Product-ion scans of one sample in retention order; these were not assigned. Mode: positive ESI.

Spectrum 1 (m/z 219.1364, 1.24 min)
86.098 ... 1000
87.101 ... 56
107.050 ... 137
110.073 ... 115
119.050 ... 76
120.080 ... 75
128.105 ... 84
130.066 ... 560
132.045 ... 420
132.103 ... 129
157.078 ... 174
158.061 ... 486
173.129 ... 93
175.089 ... 304

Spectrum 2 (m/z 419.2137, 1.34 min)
84.082 ... 625
86.098 ... 411
102.058 ... 287
110.072 ... 724
129.102 ... 700
148.058 ... 272
187.110 ... 595
195.150 ... 1000
210.114 ... 325
215.102 ... 540
221.105 ... 263
228.124 ... 263
241.155 ... 589
369.206 ... 304

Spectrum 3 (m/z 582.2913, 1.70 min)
129.105 ... 188
155.079 ... 150
187.109 ... 210
204.095 ... 133
222.114 ... 115
271.148 ... 126
357.173 ... 198
358.184 ... 157
396.192 ... 310
397.191 ... 160
454.226 ... 1000
455.234 ... 260
511.254 ... 201
582.288 ... 318

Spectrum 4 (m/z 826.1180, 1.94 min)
188.071 ... 371
189.073 ... 42
205.098 ... 184
622.028 ... 1000
623.032 ... 144

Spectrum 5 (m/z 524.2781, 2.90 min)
120.084 ... 45
171.150 ... 812
172.151 ... 70
199.145 ... 208
217.137 ... 48
245.118 ... 66
376.684 ... 425
377.186 ... 162
377.686 ... 49
425.209 ... 1000
425.712 ... 581
426.215 ... 79
426.709 ... 70
508.240 ... 264

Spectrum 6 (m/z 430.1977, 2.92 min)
86.097 ... 98
270.136 ... 51
287.157 ... 46
301.155 ... 53
310.161 ... 315
316.140 ... 197
330.143 ... 75
365.680 ... 75
380.662 ... 1000
381.165 ... 431
381.664 ... 137
407.194 ... 107
407.699 ... 48
430.197 ... 358

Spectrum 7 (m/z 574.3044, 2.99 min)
84.083 ... 301
86.097 ... 325
110.072 ... 640
116.073 ... 249
136.078 ... 317
142.088 ... 239
187.109 ... 1000
215.102 ... 363
215.142 ... 287
229.155 ... 482
373.169 ... 260
479.257 ... 266
541.294 ... 225
545.251 ... 225

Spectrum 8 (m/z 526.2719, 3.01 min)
104.055 ... 125
127.087 ... 179
155.080 ... 209
183.147 ... 135
216.128 ... 148
217.134 ... 150
229.156 ... 1000
245.131 ... 136
341.151 ... 316
343.167 ... 329
371.161 ... 334
383.229 ... 186
399.205 ... 204
400.202 ... 160

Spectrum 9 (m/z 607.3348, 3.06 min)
136.076 ... 114
155.082 ... 58
183.150 ... 61
185.164 ... 139
213.089 ... 103
213.163 ... 99
217.131 ... 59
230.114 ... 1000
231.119 ... 64
245.130 ... 79
337.224 ... 282
338.220 ... 70
365.220 ... 143
594.321 ... 73

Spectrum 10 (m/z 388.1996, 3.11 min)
120.083 ... 243
171.150 ... 1000
172.152 ... 253
199.149 ... 162
306.153 ... 182
320.145 ... 419
345.669 ... 377
346.675 ... 213
360.667 ... 191
361.664 ... 156
362.168 ... 166
368.671 ... 555
375.661 ... 160
386.170 ... 155

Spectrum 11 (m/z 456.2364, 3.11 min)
136.077 ... 1000
137.080 ... 153
219.153 ... 74
229.157 ... 76
235.145 ... 332
247.141 ... 64
263.142 ... 74
292.125 ... 46
325.165 ... 99
384.231 ... 48
405.215 ... 176
406.213 ... 52
439.190 ... 83

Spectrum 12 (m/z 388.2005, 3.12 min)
84.043 ... 122
120.082 ... 294
171.149 ... 1000
192.072 ... 136
197.135 ... 172
297.055 ... 115
297.146 ... 267
298.141 ... 128
306.148 ... 130
320.145 ... 402
362.167 ... 178
368.674 ... 590
369.161 ... 122
385.175 ... 164

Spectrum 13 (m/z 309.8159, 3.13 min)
86.098 ... 504
107.054 ... 142
108.044 ... 127
119.048 ... 138
136.077 ... 1000
147.048 ... 231
181.138 ... 127
234.058 ... 129
264.094 ... 133
276.098 ... 144
288.930 ... 120
299.069 ... 171
305.123 ... 307
308.093 ... 135

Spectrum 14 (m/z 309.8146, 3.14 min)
86.097 ... 1000
119.049 ... 279
136.075 ... 844
147.071 ... 207
195.049 ... 144
206.892 ... 135
233.095 ... 189
252.915 ... 150
261.130 ... 156
267.113 ... 183
272.095 ... 165
277.113 ... 153
285.106 ... 153
287.123 ... 156

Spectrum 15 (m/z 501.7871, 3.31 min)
86.097 ... 363
136.076 ... 357
155.083 ... 297
185.167 ... 474
213.160 ... 188
217.135 ... 223
229.156 ... 1000
233.131 ... 118
245.130 ... 317
286.177 ... 261
302.155 ... 93
383.231 ... 344
384.231 ... 125
399.195 ... 95

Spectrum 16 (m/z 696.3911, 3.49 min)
86.098 ... 148
110.072 ... 190
120.080 ... 140
173.130 ... 192
200.142 ... 414
245.116 ... 1000
342.186 ... 231
344.195 ... 188
360.199 ... 248
368.200 ... 175
409.255 ... 142
572.770 ... 158
583.335 ... 179
584.324 ... 158

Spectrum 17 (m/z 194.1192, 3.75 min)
95.090 ... 95
98.062 ... 81
100.019 ... 75
106.001 ... 109
107.049 ... 565
121.026 ... 42
122.086 ... 89
125.938 ... 85
135.042 ... 1000
135.073 ... 73
136.048 ... 83
150.117 ... 101
150.896 ... 65
194.120 ... 91

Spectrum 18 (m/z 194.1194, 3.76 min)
90.956 ... 61
91.057 ... 51
103.058 ... 100
107.051 ... 403
123.095 ... 59
134.920 ... 67
135.045 ... 1000
136.047 ... 123
147.065 ... 67
149.110 ... 72
151.111 ... 56
160.906 ... 53
168.979 ... 47
194.119 ... 138

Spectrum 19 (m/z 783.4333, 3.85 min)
120.081 ... 417
129.108 ... 197
184.129 ... 197
226.954 ... 215
227.109 ... 255
228.135 ... 346
247.134 ... 311
296.197 ... 309
344.180 ... 1000
345.191 ... 343
583.314 ... 372
584.326 ... 362
662.362 ... 178
673.356 ... 202

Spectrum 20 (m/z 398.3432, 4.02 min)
125.074 ... 101
135.121 ... 92
160.115 ... 108
170.966 ... 105
181.954 ... 92
194.939 ... 92
211.027 ... 121
213.020 ... 101
234.143 ... 103
272.097 ... 128
304.106 ... 90
321.098 ... 103
371.122 ... 94
398.344 ... 1000

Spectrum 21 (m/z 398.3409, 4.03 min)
80.949 ... 86
102.056 ... 88
129.105 ... 67
162.968 ... 68
176.091 ... 72
177.948 ... 80
191.085 ... 84
246.937 ... 94
271.860 ... 86
273.075 ... 98
306.900 ... 94
351.964 ... 82
375.053 ... 72
398.342 ... 1000

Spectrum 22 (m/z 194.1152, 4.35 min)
107.050 ... 539
135.045 ... 1000
136.048 ... 126
137.097 ... 44
169.079 ... 64
170.962 ... 44
194.113 ... 47

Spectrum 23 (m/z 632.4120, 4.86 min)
337.253 ... 57
355.264 ... 1000
356.266 ... 331
373.273 ... 184
374.280 ... 59
431.277 ... 248
432.281 ... 47
447.243 ... 189
448.247 ... 51
465.252 ... 304
466.257 ... 81
483.265 ... 72

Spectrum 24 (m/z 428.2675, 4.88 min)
245.156 ... 57
355.263 ... 1000
356.266 ... 262
357.268 ... 46
373.274 ... 46
411.222 ... 62

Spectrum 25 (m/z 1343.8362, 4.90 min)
431.277 ... 382
432.281 ... 94
839.562 ... 1000
840.565 ... 515
841.569 ... 149

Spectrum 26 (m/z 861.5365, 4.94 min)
230.149 ... 105
355.265 ... 179
431.276 ... 209
432.287 ... 253
453.260 ... 1000
454.264 ... 320
455.263 ... 158
583.259 ... 124
589.226 ... 155
657.400 ... 109
657.899 ... 128
857.525 ... 114
859.282 ... 122
861.543 ... 595

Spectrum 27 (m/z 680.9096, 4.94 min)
271.124 ... 76
355.264 ... 1000
356.266 ... 369
357.268 ... 109
373.275 ... 290
374.276 ... 62
411.257 ... 71
428.278 ... 71
431.293 ... 91
447.243 ... 73
465.256 ... 125
483.262 ... 66
632.910 ... 72
651.878 ... 65

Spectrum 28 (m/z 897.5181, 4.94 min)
80.948 ... 76
129.104 ... 58
431.283 ... 167
453.260 ... 209
454.266 ... 89
489.234 ... 1000
489.321 ... 58
490.237 ... 133
491.237 ... 392
492.235 ... 56
807.060 ... 58
856.524 ... 144
857.568 ... 57
861.538 ... 71

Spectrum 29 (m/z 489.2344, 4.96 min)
80.949 ... 547
355.263 ... 209
411.224 ... 293
429.229 ... 318
431.280 ... 640
432.279 ... 223
436.253 ... 131
447.236 ... 1000
448.246 ... 212
453.257 ... 358
456.237 ... 169
465.252 ... 858
466.254 ... 142
483.265 ... 124

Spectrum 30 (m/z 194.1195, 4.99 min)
79.054 ... 45
91.057 ... 48
92.901 ... 57
105.074 ... 57
107.051 ... 639
124.116 ... 65
135.046 ... 1000
136.047 ... 156
136.088 ... 116
137.004 ... 61
148.086 ... 45
152.967 ... 50
170.968 ... 72
194.118 ... 52

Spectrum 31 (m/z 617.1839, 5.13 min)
267.948 ... 217
269.953 ... 238
292.926 ... 229
351.962 ... 246
413.974 ... 355
415.970 ... 287
455.984 ... 405
475.989 ... 279
477.991 ... 390
507.222 ... 220
540.000 ... 1000
557.164 ... 205
558.016 ... 328
558.164 ... 346

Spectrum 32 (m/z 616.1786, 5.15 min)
153.089 ... 141
186.980 ... 120
206.969 ... 122
268.075 ... 117
292.919 ... 163
362.846 ... 125
455.990 ... 151
475.994 ... 153
540.010 ... 180
557.172 ... 182
558.150 ... 122
572.146 ... 199
614.181 ... 130
616.180 ... 1000

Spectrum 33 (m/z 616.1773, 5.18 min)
181.031 ... 60
188.919 ... 62
310.928 ... 56
350.893 ... 54
351.961 ... 51
513.135 ... 56
551.028 ... 51
556.181 ... 75
557.167 ... 649
559.203 ... 60
600.197 ... 52
613.348 ... 55
614.169 ... 51
616.180 ... 1000

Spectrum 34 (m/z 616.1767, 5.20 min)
217.147 ... 68
331.940 ... 71
351.965 ... 83
362.882 ... 58
498.151 ... 76
540.001 ... 74
543.143 ... 66
555.160 ... 61
557.163 ... 661
558.000 ... 68
558.165 ... 178
559.161 ... 88
614.182 ... 68
616.172 ... 1000

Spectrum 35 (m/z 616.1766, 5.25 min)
145.057 ... 36
285.121 ... 47
346.892 ... 34
362.873 ... 32
418.850 ... 44
477.982 ... 33
498.165 ... 31
540.004 ... 56
543.154 ... 34
555.171 ... 83
557.169 ... 402
558.165 ... 92
614.185 ... 100
616.176 ... 1000

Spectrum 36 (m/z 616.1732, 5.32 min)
158.966 ... 33
204.904 ... 31
380.818 ... 40
498.156 ... 47
499.156 ... 67
540.045 ... 33
555.161 ... 37
557.164 ... 488
558.172 ... 93
559.171 ... 36
562.052 ... 36
601.409 ... 37
614.184 ... 82
616.176 ... 1000

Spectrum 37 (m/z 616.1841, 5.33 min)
117.959 ... 42
312.983 ... 49
344.890 ... 59
380.825 ... 48
419.930 ... 45
429.912 ... 51
497.148 ... 43
498.157 ... 85
557.164 ... 464
558.158 ... 155
559.157 ... 45
613.341 ... 54
614.200 ... 95
616.177 ... 1000

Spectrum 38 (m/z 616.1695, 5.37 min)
128.956 ... 47
130.099 ... 45
220.936 ... 45
477.999 ... 35
498.164 ... 72
499.142 ... 41
555.180 ... 62
557.168 ... 386
558.166 ... 179
559.177 ... 76
572.141 ... 45
601.178 ... 49
614.181 ... 61
616.178 ... 1000

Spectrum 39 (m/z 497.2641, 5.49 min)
80.949 ... 95
83.063 ... 401
143.004 ... 174
158.963 ... 203
161.011 ... 150
203.033 ... 101
214.930 ... 117
226.178 ... 88
236.936 ... 143
250.010 ... 101
291.006 ... 90
435.770 ... 108
437.195 ... 1000
438.196 ... 150

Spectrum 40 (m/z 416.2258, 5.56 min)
81.031 ... 42
90.977 ... 48
91.056 ... 113
117.074 ... 45
119.086 ... 1000
135.078 ... 157

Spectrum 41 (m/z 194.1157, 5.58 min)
95.047 ... 56
99.067 ... 47
107.051 ... 545
108.051 ... 61
109.943 ... 44
120.083 ... 57
135.045 ... 1000
136.088 ... 80
137.154 ... 53
137.937 ... 49
139.019 ... 58
154.946 ... 41
194.118 ... 133

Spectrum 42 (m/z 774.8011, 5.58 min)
80.951 ... 54
130.108 ... 69
157.080 ... 113
174.091 ... 54
226.942 ... 54
250.975 ... 99
354.074 ... 76
354.923 ... 57
437.194 ... 1000
438.198 ... 196
498.840 ... 54
521.138 ... 86
566.854 ... 58
582.204 ... 53

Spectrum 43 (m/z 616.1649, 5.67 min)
262.919 ... 62
340.887 ... 44
372.843 ... 43
472.769 ... 56
540.010 ... 63
543.136 ... 54
555.170 ... 48
556.162 ... 58
557.165 ... 1000
558.017 ... 46
558.171 ... 468
560.179 ... 65
572.152 ... 129
614.190 ... 110

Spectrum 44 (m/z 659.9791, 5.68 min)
102.058 ... 101
107.969 ... 99
128.952 ... 104
162.920 ... 101
251.084 ... 120
274.921 ... 132
342.893 ... 130
384.866 ... 125
386.858 ... 104
557.164 ... 353
568.874 ... 114
616.177 ... 1000
617.181 ... 343
618.181 ... 127

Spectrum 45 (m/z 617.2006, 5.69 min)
288.939 ... 169
431.152 ... 72
455.996 ... 155
475.993 ... 97
477.989 ... 241
540.007 ... 661
555.160 ... 76
557.165 ... 1000
558.030 ... 152
558.118 ... 75
558.167 ... 416
559.174 ... 155
614.181 ... 226
615.158 ... 110

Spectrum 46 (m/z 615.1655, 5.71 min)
158.969 ... 50
220.937 ... 53
275.007 ... 59
327.039 ... 45
329.196 ... 49
372.933 ... 45
472.229 ... 72
526.162 ... 52
557.165 ... 1000
558.163 ... 262
572.144 ... 120
573.155 ... 59
574.149 ... 60
590.850 ... 58

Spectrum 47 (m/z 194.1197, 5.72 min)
78.041 ... 44
105.069 ... 45
107.049 ... 454
108.061 ... 54
121.100 ... 47
122.093 ... 54
135.045 ... 1000
136.054 ... 183
149.045 ... 48
194.122 ... 45

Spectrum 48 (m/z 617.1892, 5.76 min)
248.916 ... 73
413.978 ... 78
455.985 ... 113
475.993 ... 90
477.989 ... 115
498.135 ... 65
540.006 ... 177
557.112 ... 99
557.170 ... 1000
558.014 ... 233
558.166 ... 330
573.148 ... 100
614.182 ... 91
615.174 ... 87

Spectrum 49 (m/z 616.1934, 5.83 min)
248.983 ... 88
318.157 ... 72
438.273 ... 65
482.539 ... 89
511.181 ... 63
529.205 ... 85
555.164 ... 118
556.161 ... 120
557.162 ... 1000
557.262 ... 82
558.171 ... 401
572.144 ... 94
586.160 ... 136
614.178 ... 143

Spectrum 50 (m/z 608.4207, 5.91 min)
339.268 ... 63
357.279 ... 1000
358.282 ... 188
359.285 ... 63
403.268 ... 58
412.272 ... 47
431.247 ... 147
449.259 ... 166
467.272 ... 90

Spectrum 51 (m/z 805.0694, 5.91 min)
415.282 ... 1000
416.286 ... 215
433.293 ... 162

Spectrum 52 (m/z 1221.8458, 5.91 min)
437.263 ... 688
438.268 ... 159
439.271 ... 57
824.541 ... 114
825.544 ... 147
826.544 ... 44
829.554 ... 1000
830.559 ... 519
831.562 ... 149

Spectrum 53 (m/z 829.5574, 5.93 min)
415.281 ... 67
437.192 ... 288
437.264 ... 1000
438.196 ... 70
438.268 ... 257
439.275 ... 59
829.562 ... 54

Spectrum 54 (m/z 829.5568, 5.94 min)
415.287 ... 115
437.196 ... 222
437.265 ... 1000
438.199 ... 86
438.268 ... 261
439.271 ... 48
829.556 ... 70

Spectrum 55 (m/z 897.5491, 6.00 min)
107.966 ... 105
381.093 ... 113
415.288 ... 193
437.265 ... 453
438.259 ... 156
439.269 ... 130
505.165 ... 82
505.246 ... 198
544.381 ... 84
751.215 ... 117
851.543 ... 1000
852.545 ... 566
853.533 ... 214
854.537 ... 101

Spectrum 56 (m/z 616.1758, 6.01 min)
164.920 ... 39
225.077 ... 44
331.960 ... 66
357.279 ... 88
416.275 ... 50
431.253 ... 39
437.269 ... 103
498.145 ... 55
557.161 ... 435
558.167 ... 273
559.165 ... 100
572.148 ... 61
614.173 ... 74
616.178 ... 1000

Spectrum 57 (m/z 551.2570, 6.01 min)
140.063 ... 53
180.922 ... 63
208.147 ... 85
384.439 ... 54
415.283 ... 86
416.286 ... 69
417.288 ... 59
433.287 ... 63
437.194 ... 79
437.264 ... 1000
438.272 ... 444
455.271 ... 83
505.245 ... 235
507.213 ... 75

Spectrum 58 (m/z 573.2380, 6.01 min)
81.070 ... 149
120.083 ... 76
226.947 ... 76
324.077 ... 78
357.293 ... 85
417.288 ... 70
437.264 ... 1000
438.267 ... 569
439.087 ... 72
447.162 ... 99
449.256 ... 87
450.260 ... 72
468.218 ... 83
490.217 ... 145

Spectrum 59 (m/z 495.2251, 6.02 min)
90.976 ... 119
107.971 ... 104
158.969 ... 119
191.105 ... 82
312.120 ... 80
333.167 ... 74
414.243 ... 72
415.282 ... 82
431.249 ... 98
437.263 ... 1000
438.202 ... 139
450.266 ... 84
492.381 ... 84
495.224 ... 121

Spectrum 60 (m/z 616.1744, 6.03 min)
145.105 ... 33
228.140 ... 34
430.219 ... 42
482.966 ... 46
498.151 ... 51
555.169 ... 56
556.175 ... 36
557.164 ... 638
558.069 ... 36
558.172 ... 203
560.172 ... 37
572.148 ... 88
614.182 ... 72
616.174 ... 1000

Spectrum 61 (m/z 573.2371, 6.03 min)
140.074 ... 79
226.955 ... 109
230.905 ... 90
316.884 ... 79
365.121 ... 103
437.264 ... 1000
437.472 ... 82
438.268 ... 758
439.270 ... 112
449.250 ... 118
505.248 ... 189
506.251 ... 110
529.191 ... 84
531.171 ... 97

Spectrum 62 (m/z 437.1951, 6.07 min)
84.964 ... 55
96.088 ... 76
97.101 ... 118
99.987 ... 55
186.892 ... 83
186.924 ... 85
236.923 ... 72
245.187 ... 72
315.271 ... 81
321.129 ... 58
395.272 ... 150
425.312 ... 55
434.264 ... 76
437.194 ... 1000

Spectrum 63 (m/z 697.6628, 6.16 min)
90.978 ... 127
200.956 ... 111
218.907 ... 113
226.952 ... 322
243.134 ... 118
251.082 ... 125
356.911 ... 111
360.326 ... 1000
361.326 ... 233
397.182 ... 118
437.266 ... 147
578.809 ... 101
596.783 ... 120
616.187 ... 118

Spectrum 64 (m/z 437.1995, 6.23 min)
116.071 ... 56
128.954 ... 129
151.150 ... 50
154.067 ... 54
164.924 ... 48
200.951 ... 52
215.031 ... 50
231.099 ... 49
281.233 ... 48
301.267 ... 81
303.127 ... 114
311.143 ... 66
435.340 ... 49
437.196 ... 1000

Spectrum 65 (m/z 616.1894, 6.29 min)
498.147 ... 74
499.172 ... 48
539.997 ... 70
555.160 ... 53
556.160 ... 54
557.166 ... 1000
558.169 ... 275
559.168 ... 47
614.182 ... 147

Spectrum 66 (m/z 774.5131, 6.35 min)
124.998 ... 55
184.075 ... 144
200.950 ... 70
226.196 ... 57
226.955 ... 426
227.961 ... 81
228.946 ... 48
238.923 ... 59
250.178 ... 47
304.914 ... 57
436.914 ... 55
437.194 ... 1000
438.192 ... 187
740.803 ... 59

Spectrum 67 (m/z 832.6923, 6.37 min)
184.074 ... 1000
185.074 ... 52
226.952 ... 188
334.968 ... 65
352.919 ... 118
360.318 ... 57
362.918 ... 53
380.936 ... 59
420.888 ... 89
468.793 ... 66
472.863 ... 71
494.848 ... 53
779.422 ... 55
829.030 ... 73

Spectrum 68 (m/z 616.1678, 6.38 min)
498.145 ... 44
555.169 ... 97
556.169 ... 36
557.164 ... 630
558.167 ... 277
559.178 ... 42
614.178 ... 75
616.176 ... 1000

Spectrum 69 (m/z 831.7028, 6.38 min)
105.117 ... 84
158.964 ... 99
184.074 ... 1000
226.948 ... 175
291.918 ... 96
317.213 ... 86
352.921 ... 146
370.268 ... 74
378.906 ... 77
420.872 ... 81
420.906 ... 108
425.158 ... 77
488.908 ... 74
654.616 ... 77

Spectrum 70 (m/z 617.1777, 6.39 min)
331.950 ... 40
393.971 ... 46
476.000 ... 86
477.987 ... 51
498.142 ... 55
540.005 ... 201
557.164 ... 1000
558.020 ... 72
558.166 ... 240
559.168 ... 168
614.180 ... 137
617.179 ... 670

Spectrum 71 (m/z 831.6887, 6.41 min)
90.978 ... 121
184.075 ... 1000
185.069 ... 58
352.917 ... 115
488.891 ... 105
687.638 ... 41
746.994 ... 50

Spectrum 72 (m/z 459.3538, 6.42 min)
111.079 ... 94
120.983 ... 83
128.951 ... 85
130.162 ... 123
136.119 ... 113
184.892 ... 160
258.907 ... 118
287.086 ... 80
289.139 ... 80
290.280 ... 123
304.198 ... 132
346.812 ... 90
457.291 ... 123
459.358 ... 1000

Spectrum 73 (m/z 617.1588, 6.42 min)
331.951 ... 57
393.983 ... 85
455.982 ... 52
498.155 ... 76
540.008 ... 191
543.153 ... 65
555.181 ... 51
557.161 ... 1000
558.170 ... 307
559.167 ... 95
572.147 ... 46
614.177 ... 143
615.179 ... 94

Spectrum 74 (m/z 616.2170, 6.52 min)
90.977 ... 56
278.208 ... 43
449.413 ... 57
498.136 ... 49
499.156 ... 50
555.177 ... 110
556.167 ... 79
557.164 ... 1000
558.164 ... 449
558.321 ... 45
559.165 ... 74
572.146 ... 43
613.355 ... 50
614.183 ... 228

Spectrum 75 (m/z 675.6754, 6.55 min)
111.082 ... 152
127.154 ... 88
128.954 ... 209
165.158 ... 102
200.954 ... 1000
201.956 ... 100
252.884 ... 98
264.927 ... 203
336.928 ... 327
338.341 ... 166
339.348 ... 209
415.297 ... 92
458.178 ... 103
673.430 ... 112

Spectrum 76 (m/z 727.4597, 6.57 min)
128.951 ... 77
216.927 ... 99
216.945 ... 99
252.881 ... 81
253.166 ... 89
311.148 ... 77
320.873 ... 141
327.046 ... 91
388.787 ... 106
488.914 ... 110
610.734 ... 91
632.374 ... 83
723.458 ... 95
727.464 ... 1000

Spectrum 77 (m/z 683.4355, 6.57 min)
90.975 ... 95
267.154 ... 100
350.828 ... 112
416.273 ... 105
420.910 ... 120
437.170 ... 103
437.212 ... 154
522.148 ... 132
550.191 ... 108
594.161 ... 169
605.123 ... 100
611.199 ... 93
616.167 ... 142
683.433 ... 1000

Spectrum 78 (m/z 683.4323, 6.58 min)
295.866 ... 116
343.143 ... 112
345.201 ... 123
401.902 ... 102
501.164 ... 123
521.139 ... 150
532.522 ... 106
550.173 ... 102
574.121 ... 108
619.524 ... 99
639.180 ... 97
656.165 ... 281
679.478 ... 154
683.434 ... 1000

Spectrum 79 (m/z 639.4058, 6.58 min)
200.954 ... 112
251.116 ... 81
283.273 ... 99
301.141 ... 160
302.147 ... 96
360.213 ... 86
362.353 ... 79
378.941 ... 79
437.247 ... 101
511.110 ... 81
631.400 ... 79
631.602 ... 81
637.336 ... 90
639.409 ... 1000

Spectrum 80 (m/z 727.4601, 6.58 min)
90.976 ... 772
131.093 ... 579
201.958 ... 727
252.880 ... 886
320.870 ... 511
346.781 ... 772
352.931 ... 750
385.165 ... 659
392.230 ... 545
392.311 ... 557
416.804 ... 739
548.888 ... 500
686.432 ... 1000
725.384 ... 670

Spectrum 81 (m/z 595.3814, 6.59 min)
133.092 ... 47
158.967 ... 47
200.953 ... 49
217.083 ... 42
252.884 ... 82
267.157 ... 43
273.137 ... 41
312.320 ... 44
320.869 ... 88
368.109 ... 47
388.850 ... 83
592.416 ... 111
593.324 ... 51
595.380 ... 1000

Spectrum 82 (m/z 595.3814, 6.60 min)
106.087 ... 99
124.937 ... 63
184.887 ... 264
200.954 ... 222
210.982 ... 73
218.915 ... 64
252.878 ... 107
254.139 ... 58
279.166 ... 66
320.872 ... 87
336.926 ... 67
348.934 ... 75
411.124 ... 73
595.380 ... 1000

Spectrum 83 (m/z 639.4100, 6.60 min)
158.969 ... 55
200.952 ... 161
207.133 ... 63
235.964 ... 83
290.978 ... 49
301.145 ... 58
312.138 ... 62
388.825 ... 52
413.244 ... 54
437.263 ... 81
462.844 ... 49
506.254 ... 45
636.447 ... 73
639.408 ... 1000

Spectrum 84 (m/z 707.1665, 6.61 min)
90.979 ... 217
145.020 ... 113
158.963 ... 77
184.888 ... 109
200.952 ... 240
226.953 ... 289
227.879 ... 99
236.959 ... 81
336.932 ... 149
375.069 ... 81
409.271 ... 96
438.206 ... 81
704.431 ... 93
707.167 ... 1000

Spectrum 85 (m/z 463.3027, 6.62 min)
90.979 ... 95
125.075 ... 115
128.961 ... 95
158.965 ... 102
177.781 ... 90
188.061 ... 77
222.122 ... 95
229.160 ... 77
282.851 ... 97
284.813 ... 74
301.062 ... 107
337.215 ... 82
392.203 ... 77
463.302 ... 1000

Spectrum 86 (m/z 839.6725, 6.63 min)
80.949 ... 148
158.962 ... 153
163.034 ... 145
184.074 ... 497
226.953 ... 1000
362.924 ... 473
404.911 ... 169
430.918 ... 158
589.078 ... 148
656.593 ... 314
776.595 ... 156
780.587 ... 366
781.624 ... 199
837.679 ... 148

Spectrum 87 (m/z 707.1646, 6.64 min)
90.977 ... 98
200.955 ... 129
202.083 ... 57
216.920 ... 72
294.868 ... 56
302.860 ... 60
310.939 ... 65
343.229 ... 65
378.923 ... 117
461.841 ... 61
522.145 ... 88
576.126 ... 74
679.165 ... 59
707.168 ... 1000

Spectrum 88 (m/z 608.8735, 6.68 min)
128.959 ... 57
158.964 ... 65
200.953 ... 1000
209.196 ... 44
226.950 ... 68
252.885 ... 70
268.114 ... 52
336.928 ... 179
440.201 ... 60
605.421 ... 280
606.399 ... 93
606.438 ... 58
607.003 ... 53
607.293 ... 55

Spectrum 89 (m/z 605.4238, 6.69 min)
200.953 ... 1000
263.044 ... 46
265.145 ... 48
336.933 ... 66
367.206 ... 71
378.904 ... 41
409.312 ... 41
515.404 ... 48
588.368 ... 45
605.427 ... 250

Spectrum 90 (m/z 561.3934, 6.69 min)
207.019 ... 74
230.880 ... 76
250.182 ... 91
251.090 ... 70
303.228 ... 78
329.254 ... 117
393.229 ... 113
473.352 ... 98
501.142 ... 72
546.373 ... 76
559.241 ... 83
559.402 ... 94
559.506 ... 85
561.397 ... 1000

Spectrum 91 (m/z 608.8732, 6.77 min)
90.978 ... 109
200.954 ... 1000
226.954 ... 71
336.925 ... 124
605.379 ... 51
605.434 ... 64
606.375 ... 40
606.424 ... 81

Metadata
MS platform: maXis
This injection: run type: medium control; extract: methanol; medium: reinforced clostridial medium with bile salts; time: 72 h anaerobic incubation; strain: Parabacteroides johnsonii CL02T12C29; method: polar C18 reverse phase, positive ESI, maXis Q-ToF
Study: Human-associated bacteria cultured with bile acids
